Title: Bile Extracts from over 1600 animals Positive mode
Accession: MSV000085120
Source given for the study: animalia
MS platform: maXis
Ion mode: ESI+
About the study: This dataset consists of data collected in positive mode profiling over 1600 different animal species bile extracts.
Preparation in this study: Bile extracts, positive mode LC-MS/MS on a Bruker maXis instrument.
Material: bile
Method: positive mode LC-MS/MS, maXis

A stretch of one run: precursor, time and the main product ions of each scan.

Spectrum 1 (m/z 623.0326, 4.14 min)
n|Mass|I(rel)
1|289.9418|6
2|329.9592|4
3|331.9538|13
4|351.9597|8
5|353.9558|5
6|393.9695|23
7|395.9656|5
8|413.9761|14
9|415.9725|14
10|455.9861|21
11|457.9828|7
12|475.9920|23
13|477.9890|41
14|478.9840|6
15|540.0052|100
16|541.0097|11
17|558.0172|36
18|623.0325|98

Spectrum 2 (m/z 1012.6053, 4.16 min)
n|Mass|I(rel)
1|126.0208|3
2|337.2498|3
3|339.2660|5
4|462.2655|22
5|463.2686|5
6|464.2804|100
7|465.2841|29
8|466.2819|8
9|480.2764|10
10|481.2840|3
11|482.2900|17
12|483.2937|5
13|498.2877|5
14|500.3013|3
15|516.2961|2

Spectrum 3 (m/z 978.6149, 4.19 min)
n|Mass|I(rel)
1|319.2411|6
2|337.2506|29
3|338.2551|8
4|412.2831|69
5|413.2848|18
6|430.2926|58
7|431.2955|16
8|446.2844|7
9|448.3055|14
10|462.2658|100
11|463.2690|20
12|464.2809|33
13|465.2856|9
14|480.2761|62
15|481.2836|13
16|482.2872|9
17|498.2880|20
18|516.2952|7

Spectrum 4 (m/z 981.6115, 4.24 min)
n|Mass|I(rel)
1|337.2507|25
2|338.2560|6
3|412.2829|10
4|413.2822|5
5|428.2749|7
6|430.2908|15
7|431.2966|6
8|446.2885|6
9|462.2650|100
10|463.2696|30
11|464.2791|23
12|465.2785|6
13|480.2771|49
14|481.2816|13
15|482.2845|6
16|498.2885|18
17|499.2884|5
18|516.2987|5

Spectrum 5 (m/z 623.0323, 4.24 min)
n|Mass|I(rel)
1|289.9401|7
2|331.9537|13
3|351.9579|9
4|355.2604|5
5|393.9686|19
6|413.9717|11
7|414.2983|6
8|415.9724|13
9|430.2958|6
10|455.9844|15
11|457.9825|6
12|475.9912|21
13|477.9897|33
14|478.9937|5
15|540.0059|100
16|541.0065|11
17|558.0162|30
18|623.0319|89

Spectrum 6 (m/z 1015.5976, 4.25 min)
n|Mass|I(rel)
1|126.0225|4
2|337.2524|19
3|338.2541|5
4|412.2825|5
5|430.2928|4
6|460.3054|4
7|462.2660|100
8|463.2693|29
9|464.2787|37
10|465.2811|14
11|466.2824|4
12|480.2763|52
13|481.2783|17
14|482.2879|10
15|498.2864|23
16|499.2954|7
17|500.2916|3
18|516.3003|7

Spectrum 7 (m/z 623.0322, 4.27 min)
n|Mass|I(rel)
1|289.9447|8
2|331.9535|12
3|351.9606|9
4|353.9543|5
5|393.9705|21
6|413.9769|14
7|414.2989|8
8|415.9729|14
9|430.2968|6
10|455.9897|17
11|457.9833|8
12|475.9933|22
13|477.9882|39
14|478.9892|6
15|540.0057|100
16|541.0071|13
17|558.0168|32
18|623.0323|97

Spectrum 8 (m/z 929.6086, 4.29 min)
n|Mass|I(rel)
1|335.2349|35
2|336.2397|10
3|337.2479|6
4|353.2463|14
5|371.2577|6
6|410.2678|31
7|411.2706|9
8|412.2823|31
9|413.2851|9
10|428.2780|56
11|429.2812|17
12|430.2925|21
13|431.2965|5
14|446.2883|100
15|447.2918|29
16|448.2994|9
17|464.2982|48
18|465.3026|15

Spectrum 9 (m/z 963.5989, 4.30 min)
n|Mass|I(rel)
1|335.2344|33
2|337.2524|20
3|353.2484|13
4|410.2672|40
5|412.2838|69
6|413.2872|19
7|428.2775|65
8|429.2806|20
9|430.2933|40
10|446.2878|90
11|447.2885|24
12|450.2633|13
13|462.2660|37
14|464.2851|100
15|465.2912|29
16|480.2758|42
17|482.2908|16
18|498.2881|16

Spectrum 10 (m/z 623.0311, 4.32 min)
n|Mass|I(rel)
1|269.9355|5
2|289.9436|9
3|331.9527|14
4|333.9496|5
5|351.9590|9
6|393.9707|23
7|413.9754|15
8|415.9706|14
9|455.9862|20
10|457.9823|8
11|475.9929|21
12|477.9904|41
13|478.9842|5
14|540.0076|96
15|541.0068|12
16|558.0157|32
17|559.0181|4
18|623.0317|100

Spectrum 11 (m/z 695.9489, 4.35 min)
n|Mass|I(rel)
1|158.0825|3
2|317.2267|4
3|335.2353|18
4|336.2370|4
5|353.2454|21
6|354.2502|5
7|371.2549|10
8|400.2823|4
9|410.2688|18
10|411.2732|4
11|428.2768|34
12|429.2826|9
13|430.2892|3
14|446.2880|100
15|447.2921|30
16|448.2945|6
17|464.2971|18
18|465.3015|6

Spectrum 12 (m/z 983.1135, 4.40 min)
n|Mass|I(rel)
1|412.2851|8
2|430.2936|38
3|431.3005|13
4|448.3039|25
5|462.2704|9
6|464.2816|100
7|465.2861|29
8|466.3106|25
9|467.3186|7
10|480.2741|18
11|481.2811|7
12|482.2909|37
13|483.2948|11
14|498.2837|8
15|500.3051|15
16|516.3022|7
17|519.3417|7
18|522.2784|6

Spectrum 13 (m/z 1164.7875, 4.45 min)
n|Mass|I(rel)
1|412.2827|6
2|430.2937|51
3|431.2961|15
4|432.3014|2
5|448.3043|49
6|449.3061|14
7|450.3096|3
8|466.3138|100
9|467.3181|30
10|468.3218|6
11|931.6260|32
12|932.6313|19
13|933.6302|6

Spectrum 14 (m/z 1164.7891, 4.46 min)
n|Mass|I(rel)
1|412.2820|7
2|430.2931|54
3|431.2964|16
4|432.3022|3
5|448.3031|49
6|449.3076|14
7|450.3127|3
8|466.3141|100
9|467.3177|29
10|468.3209|6
11|931.6252|33
12|932.6320|19
13|933.6353|7

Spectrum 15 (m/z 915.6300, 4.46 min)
n|Mass|I(rel)
1|319.2404|3
2|337.2507|13
3|338.2538|4
4|339.2637|3
5|355.2618|8
6|356.2645|3
7|412.2806|30
8|413.2861|10
9|414.2962|16
10|415.2995|5
11|430.2927|100
12|431.2961|29
13|432.3024|8
14|448.3039|26
15|449.3072|7
16|450.3149|3
17|466.3139|11
18|467.3195|3

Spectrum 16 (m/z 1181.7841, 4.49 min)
n|Mass|I(rel)
1|412.2813|8
2|430.2932|53
3|431.2970|15
4|448.3033|53
5|449.3093|14
6|464.2824|76
7|465.2861|22
8|466.3144|100
9|467.3176|27
10|468.3216|6
11|482.2928|41
12|483.2951|11
13|500.3026|21
14|501.3066|8
15|931.6292|20
16|932.6287|11
17|965.6163|21
18|966.6193|13

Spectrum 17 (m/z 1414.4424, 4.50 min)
n|Mass|I(rel)
1|430.2946|33
2|446.2925|16
3|448.3053|48
4|449.3064|16
5|464.2834|88
6|465.2842|23
7|466.3141|100
8|467.3202|33
9|482.2922|68
10|483.2973|24
11|500.3040|54
12|501.3012|16
13|931.6313|35
14|932.6334|20
15|947.6003|19
16|965.6179|63
17|966.6221|39
18|967.6193|17

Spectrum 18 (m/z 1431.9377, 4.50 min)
n|Mass|I(rel)
1|430.2950|26
2|446.2889|21
3|448.3040|36
4|464.2815|93
5|465.2885|30
6|466.3153|75
7|467.3203|24
8|482.2921|93
9|483.2960|26
10|500.3034|64
11|501.3066|21
12|931.6291|25
13|932.6277|13
14|965.6161|100
15|966.6164|60
16|967.6213|24
17|999.6041|25
18|1000.6067|14

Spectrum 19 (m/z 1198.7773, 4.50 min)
n|Mass|I(rel)
1|430.2934|32
2|431.2975|10
3|446.2879|17
4|448.3040|38
5|449.3066|11
6|464.2812|100
7|465.2855|33
8|466.3130|62
9|467.3127|20
10|482.2925|70
11|483.2950|20
12|500.3027|40
13|501.3063|13
14|931.6233|9
15|965.6118|32
16|966.6194|20
17|967.6233|8
18|999.6017|11

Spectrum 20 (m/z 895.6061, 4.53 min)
n|Mass|I(rel)
1|158.0804|7
2|159.1195|6
3|161.1312|6
4|199.1481|7
5|319.2406|8
6|335.2372|5
7|337.2496|27
8|338.2513|5
9|355.2652|9
10|410.2688|6
11|412.2821|100
12|413.2868|22
13|414.2992|18
14|428.2830|5
15|430.2957|69
16|431.2957|15
17|446.2888|7
18|448.3046|15

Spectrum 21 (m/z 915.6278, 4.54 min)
n|Mass|I(rel)
1|158.0817|3
2|319.2393|7
3|337.2495|24
4|338.2547|6
5|339.2616|3
6|355.2621|9
7|412.2818|70
8|413.2848|20
9|414.2948|12
10|415.3009|4
11|430.2927|100
12|431.2968|29
13|432.3026|8
14|448.3043|25
15|449.3067|7
16|450.3159|3
17|466.3132|10
18|467.3181|4

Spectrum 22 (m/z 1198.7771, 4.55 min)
n|Mass|I(rel)
1|412.2823|14
2|430.2917|33
3|431.3000|11
4|448.3035|28
5|449.3065|10
6|464.2805|29
7|465.2814|11
8|466.3130|100
9|467.3175|28
10|468.3199|6
11|482.2913|24
12|483.2930|7
13|500.3047|13
14|931.6267|9
15|932.6334|6
16|965.6152|27
17|966.6171|19
18|967.6196|8

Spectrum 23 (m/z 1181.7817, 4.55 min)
n|Mass|I(rel)
1|412.2837|15
2|413.2842|5
3|430.2921|32
4|431.2963|10
5|448.3018|30
6|449.3072|9
7|464.2805|11
8|466.3138|100
9|467.3179|29
10|468.3212|6
11|482.2915|8
12|500.3035|4
13|931.6260|19
14|932.6307|11
15|933.6305|4
16|965.6171|18
17|966.6208|12
18|967.6201|5

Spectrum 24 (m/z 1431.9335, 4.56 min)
n|Mass|I(rel)
1|412.2829|6
2|430.2927|18
3|431.2969|5
4|448.3034|21
5|449.3076|6
6|464.2819|8
7|466.3138|100
8|467.3180|29
9|468.3203|6
10|482.2917|9
11|500.3012|9
12|931.6286|22
13|932.6298|15
14|933.6344|5
15|965.6137|76
16|966.6191|44
17|967.6189|18
18|968.6241|6

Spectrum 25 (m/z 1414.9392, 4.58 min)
n|Mass|I(rel)
1|412.2850|6
2|430.2922|22
3|431.2969|6
4|448.3036|25
5|449.3066|7
6|464.2801|18
7|465.2818|6
8|466.3143|100
9|467.3175|28
10|482.2926|19
11|483.2929|6
12|500.3008|18
13|501.3033|6
14|931.6278|16
15|932.6305|9
16|965.6161|41
17|966.6169|26
18|967.6136|10

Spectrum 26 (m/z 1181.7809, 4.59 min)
n|Mass|I(rel)
1|412.2809|24
2|414.2946|26
3|430.2884|41
4|431.2954|13
5|432.3083|30
6|448.3047|40
7|449.3052|11
8|450.3201|22
9|464.2792|81
10|465.2856|24
11|466.3153|100
12|467.3153|24
13|482.2911|56
14|483.2974|17
15|488.2989|10
16|500.2990|38
17|501.3143|14
18|965.6181|14

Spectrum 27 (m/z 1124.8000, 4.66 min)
n|Mass|I(rel)
1|339.2650|2
2|414.2986|97
3|415.3010|31
4|416.3052|5
5|430.2934|49
6|431.2964|16
7|432.3085|100
8|433.3116|31
9|434.3147|5
10|448.3044|27
11|449.3074|8
12|450.3190|65
13|451.3235|19
14|452.3269|4
15|899.6362|33
16|900.6390|20
17|901.6440|7

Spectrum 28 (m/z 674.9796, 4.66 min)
n|Mass|I(rel)
1|158.0800|4
2|161.1318|4
3|175.1469|3
4|201.1627|5
5|238.1424|3
6|252.1596|3
7|321.2573|6
8|334.2361|2
9|339.2660|18
10|340.2701|4
11|414.2982|100
12|415.3018|31
13|416.3034|4
14|432.3078|21
15|433.3125|6

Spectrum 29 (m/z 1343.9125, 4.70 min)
n|Mass|I(rel)
1|430.2930|100
2|431.2966|29
3|432.3023|7
4|448.3038|55
5|449.3070|16
6|450.3154|5
7|895.6063|2
8|897.6182|2

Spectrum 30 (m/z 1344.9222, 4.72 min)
n|Mass|I(rel)
1|414.2975|53
2|415.3019|12
3|430.2925|100
4|431.2968|28
5|432.3083|72
6|433.3118|16
7|434.3176|2
8|446.2855|2
9|448.3035|41
10|449.3085|12
11|450.3196|65
12|451.3236|14
13|452.3298|2
14|466.3120|3
15|897.6208|4
16|899.6367|46
17|900.6384|21
18|901.6467|5

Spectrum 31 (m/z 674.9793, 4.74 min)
n|Mass|I(rel)
1|158.0811|3
2|161.1323|3
3|175.1470|2
4|201.1628|3
5|321.2563|5
6|339.2663|15
7|340.2693|4
8|414.2978|100
9|415.3011|29
10|416.3048|5
11|430.2926|2
12|432.3085|24
13|433.3121|8
14|450.3194|3

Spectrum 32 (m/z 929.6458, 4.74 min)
n|Mass|I(rel)
1|337.2499|29
2|339.2646|12
3|355.2613|13
4|412.2834|49
5|413.2828|12
6|414.2965|66
7|415.3030|19
8|426.2975|23
9|430.2919|100
10|431.2971|25
11|432.3077|22
12|444.3077|46
13|445.3130|14
14|448.3007|23
15|462.3172|11
16|464.2816|11
17|466.3139|14
18|478.2596|10

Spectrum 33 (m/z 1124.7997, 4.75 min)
n|Mass|I(rel)
1|414.2979|95
2|415.3012|27
3|416.3062|5
4|430.2933|52
5|431.2965|15
6|432.3085|100
7|433.3123|31
8|434.3160|5
9|448.3039|37
10|449.3084|10
11|450.3187|59
12|451.3227|17
13|452.3254|3
14|897.6208|10
15|898.6224|6
16|899.6373|30
17|900.6402|17
18|901.6442|6

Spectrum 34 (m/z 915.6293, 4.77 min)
n|Mass|I(rel)
1|319.2413|4
2|337.2506|17
3|338.2521|4
4|339.2668|4
5|355.2609|9
6|412.2823|43
7|413.2859|13
8|414.2975|24
9|415.3004|7
10|428.3126|7
11|430.2928|100
12|431.2966|29
13|432.3045|10
14|448.3030|27
15|449.3069|9
16|466.3144|10
17|470.2852|24
18|471.2903|5

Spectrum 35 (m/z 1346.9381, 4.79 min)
n|Mass|I(rel)
1|414.2981|57
2|415.3016|16
3|430.2929|100
4|431.2967|30
5|432.3087|78
6|433.3119|24
7|434.3144|3
8|448.3039|45
9|449.3083|13
10|450.3190|87
11|451.3232|25
12|452.3225|5
13|466.3179|3
14|897.6193|13
15|898.6249|7
16|899.6371|53
17|900.6402|28
18|901.6399|9

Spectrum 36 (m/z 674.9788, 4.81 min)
n|Mass|I(rel)
1|158.0810|3
2|161.1333|3
3|175.1479|3
4|201.1637|4
5|215.1799|2
6|238.1434|2
7|321.2550|6
8|339.2667|18
9|340.2708|4
10|414.2978|100
11|415.3012|29
12|416.3049|5
13|432.3088|25
14|433.3113|6

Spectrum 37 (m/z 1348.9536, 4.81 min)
n|Mass|I(rel)
1|414.2979|71
2|415.3024|21
3|430.2932|97
4|431.2971|33
5|432.3086|99
6|433.3115|29
7|434.3126|5
8|448.3044|53
9|449.3076|17
10|450.3182|100
11|451.3236|30
12|452.3221|5
13|466.3173|5
14|897.6279|7
15|898.6286|4
16|899.6355|68
17|900.6410|40
18|901.6429|12

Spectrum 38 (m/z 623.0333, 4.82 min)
n|Mass|I(rel)
1|289.9440|6
2|331.9535|11
3|351.9607|8
4|393.9680|22
5|413.9756|14
6|415.9732|12
7|444.3674|18
8|445.3677|7
9|455.9861|22
10|457.9843|7
11|475.9945|21
12|477.9893|39
13|478.9895|5
14|540.0059|96
15|541.0120|12
16|558.0161|32
17|620.4011|5
18|623.0312|100

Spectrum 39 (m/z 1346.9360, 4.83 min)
n|Mass|I(rel)
1|414.2981|67
2|415.3009|16
3|430.2929|100
4|431.2973|31
5|432.3086|92
6|433.3131|25
7|434.3165|4
8|448.3039|57
9|449.3087|18
10|450.3193|83
11|451.3230|23
12|452.3225|3
13|466.3104|4
14|897.6191|6
15|898.6206|5
16|899.6367|51
17|900.6406|28
18|901.6439|9

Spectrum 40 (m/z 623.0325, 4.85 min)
n|Mass|I(rel)
1|255.2128|6
2|289.9410|6
3|331.9526|11
4|351.9567|8
5|393.9695|18
6|413.9747|12
7|415.9713|12
8|444.3656|25
9|445.3709|7
10|455.9859|16
11|457.9826|6
12|475.9914|19
13|477.9882|37
14|540.0060|100
15|541.0046|12
16|558.0164|32
17|620.3981|7
18|623.0314|95

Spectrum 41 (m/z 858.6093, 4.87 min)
n|Mass|I(rel)
1|158.0791|4
2|321.2565|5
3|337.2506|10
4|339.2668|16
5|340.2702|4
6|355.2623|21
7|356.2662|4
8|373.2721|13
9|412.2823|21
10|413.2889|6
11|414.2979|100
12|415.3010|29
13|416.3057|5
14|430.2928|28
15|431.2991|9
16|432.3071|26
17|433.3116|7
18|448.3028|6

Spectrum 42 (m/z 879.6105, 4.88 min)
n|Mass|I(rel)
1|158.0816|6
2|161.1326|4
3|319.2414|10
4|337.2516|26
5|338.2540|6
6|339.2663|8
7|355.2615|11
8|412.2822|60
9|413.2857|16
10|414.2987|53
11|415.3013|12
12|430.2933|100
13|431.2966|31
14|432.3061|16
15|433.3119|4
16|448.3085|7
17|470.2870|8
18|472.3015|9

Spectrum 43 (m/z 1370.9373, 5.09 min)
n|Mass|I(rel)
1|414.2995|3
2|432.3074|6
3|433.3127|2
4|450.3196|7
5|451.3238|3
6|472.3012|100
7|473.3045|28
8|474.3091|5
9|921.6179|10
10|922.6209|6

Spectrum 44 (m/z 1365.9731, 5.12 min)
n|Mass|I(rel)
1|414.2989|42
2|415.3040|12
3|430.2953|10
4|432.3088|61
5|433.3122|16
6|448.3050|10
7|450.3197|100
8|451.3224|30
9|466.3149|20
10|467.3188|6
11|470.2834|6
12|472.3013|39
13|899.6365|13
14|900.6433|8
15|915.6337|10
16|916.6382|5
17|921.6253|6
18|937.5842|5

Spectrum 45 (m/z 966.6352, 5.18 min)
n|Mass|I(rel)
1|158.0825|2
2|201.1626|2
3|339.2680|7
4|383.3271|4
5|414.2978|100
6|415.3014|29
7|416.3058|4
8|432.3083|33
9|433.3150|11
10|450.3206|7
11|463.2864|8
12|464.2876|3
13|481.2963|11
14|482.3016|4

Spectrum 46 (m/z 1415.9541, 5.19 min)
n|Mass|I(rel)
1|414.2986|53
2|415.3020|16
3|416.3045|2
4|432.3096|100
5|433.3124|27
6|434.3146|4
7|450.3195|90
8|451.3239|24
9|452.3274|4
10|481.2971|6
11|499.3081|3
12|517.3198|3
13|899.6376|18
14|900.6439|11
15|901.6443|3
16|966.6393|4
17|967.6384|3

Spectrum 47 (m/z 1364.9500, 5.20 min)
n|Mass|I(rel)
1|414.2975|63
2|415.3019|19
3|428.3147|6
4|430.2952|19
5|432.3087|100
6|433.3126|31
7|446.3243|11
8|448.3033|19
9|450.3196|88
10|451.3238|27
11|464.3361|6
12|466.3157|39
13|467.3179|12
14|472.3010|11
15|899.6400|12
16|900.6408|8
17|915.6358|14
18|916.6387|8

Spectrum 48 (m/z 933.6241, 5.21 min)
n|Mass|I(rel)
1|201.1627|3
2|321.2555|2
3|339.2674|7
4|340.2701|2
5|341.2805|4
6|414.2982|100
7|415.3018|30
8|416.3064|4
9|430.2935|3
10|432.3078|27
11|433.3142|8
12|450.3188|5
13|466.2971|44
14|467.3008|13
15|468.2992|4
16|472.3025|2

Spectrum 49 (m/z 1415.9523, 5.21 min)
n|Mass|I(rel)
1|414.2988|57
2|415.3022|15
3|416.3062|3
4|432.3089|100
5|433.3125|31
6|434.3171|5
7|450.3196|86
8|451.3228|26
9|452.3252|4
10|481.2982|5
11|482.3026|2
12|499.3065|2
13|517.3201|3
14|899.6353|17
15|900.6416|9
16|901.6436|3
17|966.6367|4
18|967.6448|3

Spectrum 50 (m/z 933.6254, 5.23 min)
n|Mass|I(rel)
1|158.0813|2
2|321.2575|2
3|339.2675|7
4|340.2708|2
5|341.2784|4
6|412.2793|2
7|414.2979|100
8|415.3025|29
9|416.3052|5
10|430.2929|5
11|432.3094|28
12|433.3122|7
13|450.3193|5
14|466.2964|40
15|467.3011|12
16|468.2998|3
17|472.3033|4
18|488.2955|2

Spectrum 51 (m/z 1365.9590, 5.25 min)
n|Mass|I(rel)
1|414.2972|31
2|415.3022|10
3|430.2933|15
4|432.3079|80
5|433.3125|25
6|446.3238|6
7|448.3035|14
8|450.3206|100
9|451.3231|30
10|464.3390|8
11|466.3143|46
12|467.3181|13
13|472.3018|20
14|899.6390|25
15|900.6359|15
16|915.6339|31
17|916.6315|17
18|917.6481|7

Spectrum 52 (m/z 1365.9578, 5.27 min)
n|Mass|I(rel)
1|412.2856|6
2|414.2982|66
3|415.3006|18
4|430.2921|20
5|431.2957|8
6|432.3097|100
7|433.3128|32
8|448.3052|22
9|449.3055|6
10|450.3206|87
11|451.3228|27
12|466.3141|43
13|467.3199|12
14|472.3023|30
15|899.6323|12
16|900.6396|7
17|915.6315|14
18|916.6406|9

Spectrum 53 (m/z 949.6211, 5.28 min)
n|Mass|I(rel)
1|321.2480|6
2|339.2654|13
3|412.2841|12
4|414.2993|100
5|415.3023|33
6|430.2946|37
7|431.2957|12
8|432.3076|28
9|433.3092|9
10|448.3047|11
11|450.3197|7
12|464.2833|68
13|465.2831|26
14|466.2982|25
15|467.3052|6
16|472.3032|16
17|482.2935|9
18|488.2953|5

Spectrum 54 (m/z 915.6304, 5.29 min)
n|Mass|I(rel)
1|158.0805|4
2|337.2512|7
3|339.2668|8
4|355.2622|5
5|412.2820|19
6|413.2866|5
7|414.2984|100
8|415.3011|28
9|416.3032|4
10|428.3149|6
11|430.2929|52
12|431.2970|14
13|432.3083|33
14|433.3133|9
15|448.3033|12
16|449.3062|4
17|450.3210|9
18|466.3126|6

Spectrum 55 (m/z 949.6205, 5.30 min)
n|Mass|I(rel)
1|321.2512|5
2|339.2672|12
3|401.3359|5
4|412.2859|10
5|414.2998|100
6|415.3017|33
7|430.2932|31
8|431.2989|10
9|432.3111|29
10|433.3192|11
11|450.3238|7
12|464.2818|61
13|465.2873|16
14|466.2968|21
15|472.3029|19
16|473.3056|5
17|482.2932|11
18|488.2903|6

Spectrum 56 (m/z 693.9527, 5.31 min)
n|Mass|I(rel)
1|158.0818|6
2|201.1656|8
3|321.2585|8
4|339.2628|14
5|414.2965|100
6|415.3003|33
7|416.3033|6
8|430.2933|11
9|432.3067|21
10|433.3072|5
11|472.3027|57
12|473.3062|12
13|488.2681|22
14|489.2696|7
15|506.2824|27
16|507.2796|6
17|515.3619|5
18|524.2816|6

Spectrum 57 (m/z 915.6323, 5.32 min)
n|Mass|I(rel)
1|184.0730|3
2|337.2514|8
3|339.2658|8
4|355.2606|4
5|412.2843|21
6|413.2874|6
7|414.2981|100
8|415.3020|28
9|416.3055|4
10|428.3147|6
11|430.2932|50
12|431.2957|15
13|432.3071|33
14|433.3112|8
15|448.3047|13
16|449.3073|4
17|450.3197|8
18|466.3124|6

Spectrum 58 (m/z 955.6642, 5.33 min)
n|Mass|I(rel)
1|186.0764|10
2|321.2569|7
3|339.2694|11
4|414.2993|100
5|415.3007|36
6|430.2923|13
7|432.3097|27
8|433.3122|9
9|452.3130|50
10|453.3191|17
11|466.2869|7
12|470.3289|38
13|471.3268|15
14|472.3025|32
15|473.3043|11
16|488.3277|19
17|489.3357|10
18|503.2956|11

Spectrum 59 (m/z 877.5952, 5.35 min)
n|Mass|I(rel)
1|292.1912|4
2|335.2337|6
3|339.2662|2
4|353.2468|11
5|354.2508|2
6|410.2630|3
7|412.2856|2
8|414.2979|24
9|415.3008|6
10|428.2771|100
11|429.2821|28
12|430.2863|8
13|432.3076|5

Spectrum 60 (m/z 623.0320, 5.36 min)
n|Mass|I(rel)
1|289.9431|8
2|311.9480|5
3|331.9506|13
4|351.9559|8
5|353.9516|5
6|393.9672|20
7|409.3454|6
8|413.9780|17
9|415.9728|14
10|455.9874|17
11|457.9783|9
12|475.9936|27
13|477.9887|40
14|478.9893|5
15|540.0045|100
16|541.0129|12
17|558.0176|34
18|623.0309|100

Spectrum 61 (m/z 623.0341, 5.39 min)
n|Mass|I(rel)
1|287.9461|5
2|289.9443|6
3|331.9496|12
4|333.9461|5
5|351.9613|10
6|353.9582|5
7|393.9706|25
8|413.9778|16
9|415.9672|12
10|455.9833|16
11|457.9768|8
12|475.9890|21
13|477.9904|43
14|478.9796|7
15|540.0065|100
16|541.0026|12
17|558.0188|28
18|623.0320|90

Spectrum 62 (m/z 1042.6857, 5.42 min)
n|Mass|I(rel)
1|177.0337|9
2|306.0747|5
3|339.2674|6
4|381.3121|5
5|399.3228|25
6|400.3248|9
7|414.2995|47
8|415.3022|11
9|417.3330|100
10|418.3392|27
11|419.3411|6
12|428.3149|7
13|430.2954|4
14|432.3081|16
15|446.3254|5
16|506.3291|5
17|575.3522|10
18|593.3701|7

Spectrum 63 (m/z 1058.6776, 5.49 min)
n|Mass|I(rel)
1|255.2098|24
2|256.2105|4
3|273.2212|16
4|397.3084|14
5|398.3105|4
6|414.2993|26
7|415.3143|18
8|416.3208|5
9|432.3093|11
10|433.3273|12
11|434.3335|4
12|449.2507|38
13|450.2562|10
14|591.3514|16
15|592.3569|6
16|609.3613|100
17|610.3678|37
18|611.3676|8

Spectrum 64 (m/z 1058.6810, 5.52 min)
n|Mass|I(rel)
1|257.2241|13
2|273.2209|18
3|367.3353|37
4|385.3447|20
5|397.3093|100
6|398.3149|27
7|412.2873|14
8|414.2994|91
9|415.3087|36
10|430.2935|30
11|431.3346|12
12|432.3121|41
13|433.3264|33
14|449.2523|12
15|518.3163|14
16|591.3530|19
17|609.3602|51
18|610.3686|24

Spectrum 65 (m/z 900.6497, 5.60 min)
n|Mass|I(rel)
1|158.0800|2
2|161.1319|2
3|201.1625|3
4|321.2562|3
5|339.2664|8
6|340.2722|2
7|412.2838|2
8|414.2977|100
9|415.3027|33
10|416.3072|5
11|430.2946|6
12|432.3089|25
13|433.3123|8
14|450.3183|3

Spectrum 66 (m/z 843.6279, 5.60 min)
n|Mass|I(rel)
1|161.1347|4
2|175.1471|4
3|189.1635|2
4|201.1649|5
5|321.2538|6
6|339.2644|12
7|340.2684|4
8|357.2764|5
9|397.3055|3
10|414.1676|2
11|414.2988|100
12|415.3044|39
13|416.3117|10
14|430.2974|3
15|432.3090|28
16|433.3156|7
17|450.3238|3
18|454.2915|2

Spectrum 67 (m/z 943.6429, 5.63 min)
n|Mass|I(rel)
1|184.0733|17
2|339.2677|9
3|381.3127|30
4|382.3155|7
5|399.3229|12
6|414.2993|100
7|415.3025|20
8|417.3361|20
9|430.2945|14
10|432.3105|33
11|461.2698|6
12|472.3044|6
13|479.2805|60
14|480.2875|14
15|494.3215|42
16|495.3265|11
17|497.2925|26
18|498.2939|7

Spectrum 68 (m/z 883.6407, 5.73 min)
n|Mass|I(rel)
1|158.0817|3
2|201.1641|3
3|321.2565|2
4|323.2723|4
5|339.2666|9
6|341.2808|6
7|414.2978|100
8|415.3020|28
9|416.3124|41
10|417.3172|10
11|430.2931|4
12|432.3085|24
13|433.3123|6
14|434.3220|4
15|450.3195|3

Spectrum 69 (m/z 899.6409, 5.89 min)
n|Mass|I(rel)
1|175.1498|2
2|201.1614|3
3|313.2718|7
4|321.2534|3
5|339.2682|10
6|340.2687|3
7|413.3002|3
8|414.2991|100
9|415.3018|24
10|416.3052|5
11|430.2943|7
12|432.3094|21
13|433.3146|7
14|436.2791|3
15|450.3215|3
16|454.2911|6
17|456.3470|6
18|496.3370|3

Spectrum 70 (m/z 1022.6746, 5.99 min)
n|Mass|I(rel)
1|184.0726|100
2|185.0762|5
3|407.3279|6
4|425.3359|4
5|465.3004|8
6|466.3046|4
7|505.2974|10
8|506.2935|2
9|518.3237|4
10|520.3379|7
11|522.3533|53
12|523.3557|16
13|524.3623|3

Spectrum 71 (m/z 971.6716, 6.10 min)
n|Mass|I(rel)
1|104.1064|13
2|184.0727|32
3|407.3258|4
4|414.2987|4
5|415.3022|3
6|430.2963|2
7|465.3057|7
8|466.3065|3
9|472.3026|17
10|473.3076|3
11|504.3410|5
12|505.2968|3
13|518.3267|3
14|520.3370|3
15|522.3535|100
16|523.3567|31
17|524.3583|5
18|544.3342|6

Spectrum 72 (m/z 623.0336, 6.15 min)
n|Mass|I(rel)
1|184.0721|9
2|204.9715|6
3|331.9547|12
4|333.9491|6
5|351.9536|7
6|353.9558|6
7|393.9702|24
8|413.9757|21
9|415.9765|12
10|455.9886|21
11|457.9864|6
12|475.9945|26
13|477.9897|39
14|478.9877|8
15|540.0077|96
16|541.0134|10
17|558.0173|28
18|623.0334|100

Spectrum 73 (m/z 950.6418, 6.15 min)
n|Mass|I(rel)
1|104.1078|6
2|184.0730|12
3|339.2678|8
4|414.2995|100
5|415.3003|24
6|432.3101|33
7|433.3138|8
8|450.3216|6
9|464.2874|6
10|465.2991|16
11|466.3145|7
12|472.3031|4
13|473.2675|9
14|488.2962|7
15|496.3331|6
16|497.3393|7
17|532.3304|13
18|544.3384|5

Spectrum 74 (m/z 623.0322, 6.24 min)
n|Mass|I(rel)
1|184.0738|10
2|289.9420|8
3|290.9275|8
4|329.9545|7
5|331.9539|11
6|351.9636|8
7|393.9673|26
8|413.9756|13
9|415.9725|15
10|455.9877|23
11|475.9941|29
12|477.9872|41
13|478.9858|8
14|540.0060|100
15|541.0074|11
16|558.0183|32
17|559.0209|8
18|623.0344|93
